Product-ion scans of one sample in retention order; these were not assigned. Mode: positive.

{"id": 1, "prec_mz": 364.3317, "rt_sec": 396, "peakList": [[96.996, 8], [105.069, 6], [109.108, 7], [125.991, 5], [126.067, 13], [139.068, 12], [189.162, 5], [217.160, 5], [241.051, 5], [292.313, 6], [294.307, 5], [336.335, 5], [339.215, 5], [364.334, 100]]}

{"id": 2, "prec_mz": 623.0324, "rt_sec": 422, "peakList": [[125.988, 7], [204.978, 4], [247.927, 6], [248.983, 4], [269.934, 7], [287.960, 6], [288.930, 4], [289.940, 8], [291.937, 7], [329.197, 5], [329.962, 5], [331.216, 9], [331.956, 13], [351.955, 9], [352.949, 5], [353.953, 7], [354.946, 5], [391.980, 5], [393.967, 24], [394.970, 4], [395.968, 7], [413.978, 18], [414.945, 4], [415.972, 21], [455.986, 26], [457.983, 7], [475.940, 6], [475.997, 28], [477.987, 47], [478.992, 4], [540.002, 100], [541.010, 17], [558.015, 30], [559.020, 6], [602.032, 4], [623.031, 99]]}

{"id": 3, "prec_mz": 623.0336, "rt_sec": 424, "peakList": [[245.942, 5], [247.927, 6], [267.943, 4], [269.936, 4], [287.950, 8], [288.932, 4], [289.949, 7], [290.015, 4], [290.929, 5], [291.931, 7], [311.946, 5], [313.207, 6], [329.965, 6], [331.954, 11], [351.961, 9], [352.933, 4], [353.957, 6], [373.959, 8], [393.972, 21], [395.962, 4], [411.980, 6], [413.974, 17], [415.972, 19], [434.969, 4], [455.987, 16], [457.983, 8], [475.994, 22], [477.990, 43], [478.993, 6], [496.005, 5], [540.006, 100], [541.008, 15], [558.015, 32], [559.024, 6], [602.030, 5], [623.032, 88]]}

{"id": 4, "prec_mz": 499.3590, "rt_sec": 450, "peakList": [[161.132, 4], [164.988, 4], [184.077, 6], [216.181, 4], [499.359, 100]]}

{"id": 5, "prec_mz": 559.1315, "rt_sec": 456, "peakList": [[224.071, 5], [225.012, 5], [225.065, 5], [227.045, 5], [287.012, 5], [292.227, 5], [299.070, 5], [303.986, 5], [354.165, 5], [356.075, 5], [559.128, 100]]}

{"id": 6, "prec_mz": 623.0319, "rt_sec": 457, "peakList": [[125.992, 6], [204.969, 6], [269.929, 5], [287.947, 7], [289.947, 8], [290.929, 6], [291.943, 8], [292.924, 4], [311.952, 6], [329.944, 4], [331.955, 13], [333.941, 8], [349.960, 5], [351.958, 12], [353.957, 11], [354.936, 5], [371.965, 5], [373.967, 10], [391.975, 6], [393.972, 22], [411.985, 6], [413.976, 26], [414.953, 5], [415.972, 19], [455.985, 21], [457.982, 9], [475.991, 26], [477.990, 46], [478.982, 6], [539.914, 7], [540.008, 100], [541.003, 11], [558.017, 35], [559.012, 4], [602.029, 5], [623.033, 94]]}

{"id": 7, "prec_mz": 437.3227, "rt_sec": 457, "peakList": [[149.969, 4], [207.131, 6], [229.035, 4], [327.079, 5], [339.225, 4], [357.199, 5], [381.287, 4], [435.315, 9], [437.325, 100]]}

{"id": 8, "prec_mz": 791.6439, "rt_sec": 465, "peakList": [[184.073, 100], [185.078, 13], [186.078, 3], [407.243, 5], [407.311, 57], [408.317, 30], [409.319, 6], [429.288, 3], [527.466, 3], [605.557, 4]]}

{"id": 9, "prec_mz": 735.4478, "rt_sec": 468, "peakList": [[123.115, 4], [125.002, 6], [139.068, 5], [184.073, 100], [185.080, 12], [379.190, 4], [381.293, 4], [385.226, 6], [735.445, 72]]}

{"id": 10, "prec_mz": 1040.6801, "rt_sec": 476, "peakList": [[109.033, 5], [115.049, 4], [127.015, 5], [145.051, 10], [163.056, 6], [247.244, 8], [252.259, 13], [253.283, 5], [254.208, 4], [264.268, 100], [265.273, 20], [273.262, 14], [282.277, 8], [506.390, 5], [506.490, 22], [507.472, 4], [507.500, 7], [508.308, 4], [518.489, 55], [519.500, 24], [520.503, 18], [536.395, 7], [536.506, 95], [537.499, 33], [538.474, 8], [538.499, 8], [698.519, 8], [782.590, 6], [1022.688, 6], [1023.650, 5], [1037.664, 4]]}

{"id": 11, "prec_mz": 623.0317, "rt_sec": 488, "peakList": [[125.992, 4], [182.972, 4], [267.937, 5], [269.929, 7], [274.931, 7], [289.944, 12], [290.002, 4], [290.923, 5], [292.916, 7], [308.941, 5], [309.948, 4], [329.962, 4], [331.952, 14], [333.956, 6], [349.974, 10], [351.953, 5], [352.938, 5], [353.937, 5], [353.960, 6], [373.959, 5], [391.977, 4], [393.962, 17], [394.970, 5], [413.974, 18], [415.971, 15], [416.966, 4], [455.991, 23], [457.978, 9], [475.995, 35], [477.988, 41], [478.979, 6], [540.006, 100], [541.014, 10], [558.015, 42], [559.027, 5], [623.032, 96]]}

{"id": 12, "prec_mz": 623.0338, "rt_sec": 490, "peakList": [[247.926, 4], [267.941, 4], [269.941, 6], [287.949, 8], [289.942, 5], [290.922, 4], [291.919, 4], [291.942, 4], [331.902, 4], [331.947, 11], [333.955, 4], [351.961, 12], [352.948, 4], [353.953, 6], [371.963, 3], [393.969, 30], [395.964, 3], [413.965, 9], [415.928, 4], [415.972, 13], [416.949, 4], [435.974, 4], [455.851, 4], [455.977, 17], [457.003, 4], [457.976, 4], [476.000, 28], [477.989, 42], [478.947, 3], [539.913, 8], [540.005, 100], [541.006, 7], [557.947, 8], [558.000, 23], [559.003, 4], [623.034, 76]]}

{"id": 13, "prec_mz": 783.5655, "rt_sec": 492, "peakList": [[146.981, 9], [184.073, 100], [185.078, 3], [391.316, 8], [393.291, 14], [394.298, 5], [413.265, 26], [414.278, 6], [415.269, 4], [577.502, 5], [599.496, 8], [617.504, 3], [781.193, 3]]}

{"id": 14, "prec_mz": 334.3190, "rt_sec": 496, "peakList": [[124.087, 6], [177.171, 4], [220.181, 3], [261.063, 3], [321.303, 3], [332.302, 3], [334.321, 100]]}

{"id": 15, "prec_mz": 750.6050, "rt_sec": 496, "peakList": [[140.075, 4], [158.976, 3], [184.069, 15], [184.892, 8], [301.128, 5], [413.193, 13], [413.267, 100], [414.210, 5], [414.276, 20], [415.283, 4], [454.271, 4], [475.741, 3], [535.365, 3]]}

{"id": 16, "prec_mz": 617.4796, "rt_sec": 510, "peakList": [[180.058, 11], [184.894, 13], [216.929, 13], [228.007, 12], [284.816, 12], [287.833, 12], [287.953, 13], [291.949, 11], [309.160, 11], [328.867, 13], [333.205, 11], [335.175, 15], [335.218, 36], [336.203, 11], [347.810, 13], [351.946, 11], [352.949, 12], [359.263, 12], [373.953, 16], [392.313, 11], [393.976, 27], [395.338, 11], [413.977, 19], [414.940, 13], [455.927, 11], [455.989, 26], [475.999, 14], [478.001, 21], [540.008, 68], [557.989, 30], [558.018, 28], [617.482, 100]]}

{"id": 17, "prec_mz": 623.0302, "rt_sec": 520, "peakList": [[168.004, 5], [186.955, 5], [204.972, 6], [245.940, 4], [247.934, 8], [269.938, 4], [284.809, 4], [287.950, 6], [289.944, 7], [290.929, 6], [291.934, 4], [292.919, 5], [310.989, 4], [329.947, 4], [331.952, 17], [333.949, 8], [351.957, 13], [373.956, 7], [393.973, 27], [395.966, 4], [413.976, 22], [414.944, 4], [415.967, 15], [433.977, 4], [455.981, 22], [457.985, 11], [475.991, 19], [477.919, 4], [477.990, 53], [540.007, 100], [540.939, 4], [541.012, 20], [541.992, 6], [557.935, 5], [558.014, 33], [623.030, 87]]}

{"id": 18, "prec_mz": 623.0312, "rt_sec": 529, "peakList": [[125.990, 4], [204.980, 6], [267.943, 4], [269.939, 4], [274.938, 4], [287.950, 4], [289.945, 13], [291.934, 4], [311.934, 5], [313.183, 17], [314.178, 8], [331.952, 11], [332.960, 7], [349.971, 5], [351.958, 10], [352.941, 4], [353.951, 11], [373.964, 6], [393.967, 21], [395.965, 8], [413.944, 6], [413.975, 12], [414.968, 5], [415.978, 7], [455.989, 18], [475.985, 15], [477.986, 34], [478.973, 6], [494.006, 5], [496.012, 4], [540.006, 100], [541.004, 14], [553.382, 6], [558.014, 30], [559.023, 6], [623.028, 68]]}

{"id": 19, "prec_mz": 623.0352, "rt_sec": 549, "peakList": [[99.994, 6], [125.990, 8], [168.005, 10], [200.950, 6], [216.923, 6], [226.951, 8], [248.919, 7], [287.950, 8], [289.941, 15], [290.935, 7], [291.937, 8], [291.974, 7], [311.923, 6], [329.958, 9], [331.950, 15], [332.911, 6], [333.954, 10], [340.362, 8], [351.958, 9], [352.946, 8], [353.953, 9], [354.957, 5], [373.968, 6], [393.973, 19], [413.968, 20], [415.974, 13], [455.983, 15], [457.985, 6], [475.994, 21], [477.982, 34], [478.977, 6], [496.002, 10], [540.007, 100], [541.006, 9], [558.019, 33], [623.033, 63]]}

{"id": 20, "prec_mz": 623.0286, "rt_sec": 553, "peakList": [[125.993, 8], [158.954, 8], [216.923, 16], [226.952, 15], [247.936, 7], [248.975, 9], [267.940, 9], [269.939, 11], [270.974, 9], [274.936, 7], [287.952, 7], [289.936, 12], [290.928, 15], [309.948, 9], [329.954, 10], [331.946, 8], [351.968, 11], [353.942, 12], [372.924, 8], [373.955, 10], [393.972, 25], [394.975, 8], [411.957, 9], [413.978, 15], [433.974, 7], [455.990, 22], [457.993, 9], [475.996, 18], [477.980, 52], [478.982, 8], [540.007, 100], [540.993, 12], [558.020, 25], [559.022, 7], [619.430, 7], [623.033, 87]]}

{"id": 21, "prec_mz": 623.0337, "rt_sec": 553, "peakList": [[125.994, 8], [158.966, 13], [185.950, 8], [216.922, 11], [226.932, 8], [229.925, 7], [245.936, 9], [267.946, 11], [269.942, 9], [274.926, 15], [284.807, 8], [289.954, 7], [291.924, 8], [292.920, 8], [310.000, 7], [311.939, 7], [331.943, 13], [351.968, 8], [352.942, 7], [371.969, 9], [391.957, 9], [393.924, 9], [393.967, 17], [413.979, 25], [415.962, 19], [455.989, 14], [457.939, 10], [457.980, 11], [475.998, 23], [477.992, 47], [478.994, 8], [540.005, 100], [541.010, 11], [558.017, 40], [602.036, 9], [623.032, 95]]}

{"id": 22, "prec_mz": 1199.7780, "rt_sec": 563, "peakList": [[219.143, 3], [270.950, 3], [388.856, 3], [732.413, 3], [842.438, 3], [1197.744, 11], [1199.779, 100]]}

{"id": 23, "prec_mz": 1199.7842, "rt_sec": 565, "peakList": [[619.316, 3], [675.358, 3], [1197.751, 4], [1199.783, 100]]}

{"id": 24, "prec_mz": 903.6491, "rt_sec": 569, "peakList": [[158.967, 12], [164.917, 5], [216.923, 15], [226.921, 8], [226.950, 16], [242.861, 5], [901.692, 6], [903.649, 100]]}

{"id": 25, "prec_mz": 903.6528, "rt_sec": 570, "peakList": [[149.123, 6], [158.967, 10], [191.113, 5], [216.923, 18], [218.928, 11], [226.949, 22], [227.963, 7], [282.817, 6], [284.810, 7], [286.906, 8], [309.260, 5], [326.901, 6], [587.461, 6], [639.499, 12], [640.482, 7], [846.491, 6], [903.654, 100]]}

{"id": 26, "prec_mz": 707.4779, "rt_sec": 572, "peakList": [[158.966, 8], [175.034, 10], [200.947, 10], [226.943, 6], [284.810, 6], [391.183, 5], [569.388, 5], [639.384, 10], [639.493, 100], [640.336, 7], [640.394, 6], [640.495, 46], [641.504, 14], [705.504, 5]]}

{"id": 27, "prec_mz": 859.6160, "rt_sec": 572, "peakList": [[120.977, 5], [158.963, 19], [167.983, 5], [216.920, 16], [226.953, 23], [270.973, 6], [294.923, 8], [295.942, 5], [859.622, 100]]}

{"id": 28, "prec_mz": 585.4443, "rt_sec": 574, "peakList": [[135.005, 8], [158.970, 13], [176.057, 5], [264.272, 7], [312.994, 5], [329.881, 5], [363.017, 5], [401.246, 5], [529.250, 7], [529.310, 6], [529.401, 4], [530.392, 5], [585.444, 100]]}

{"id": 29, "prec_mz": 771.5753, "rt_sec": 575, "peakList": [[135.003, 3], [158.945, 5], [158.967, 9], [162.006, 3], [226.945, 14], [227.954, 5], [264.270, 3], [294.917, 5], [294.933, 7], [297.165, 3], [300.248, 3], [359.247, 5], [362.931, 3], [413.252, 5], [418.794, 3], [477.896, 3], [566.010, 3], [569.422, 3], [601.476, 3], [639.498, 19], [640.507, 5], [771.570, 100]]}

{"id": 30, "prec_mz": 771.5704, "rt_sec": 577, "peakList": [[158.967, 12], [175.037, 3], [184.976, 4], [200.952, 3], [216.913, 3], [226.949, 20], [294.942, 6], [362.929, 4], [517.001, 3], [639.446, 6], [639.497, 14], [640.478, 3], [771.575, 100]]}

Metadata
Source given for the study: animalia
Mass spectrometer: maXis
Preparation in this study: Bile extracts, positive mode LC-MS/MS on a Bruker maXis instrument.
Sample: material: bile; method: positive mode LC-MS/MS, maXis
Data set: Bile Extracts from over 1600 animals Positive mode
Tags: Bile Acids, Animals, Bile Salts
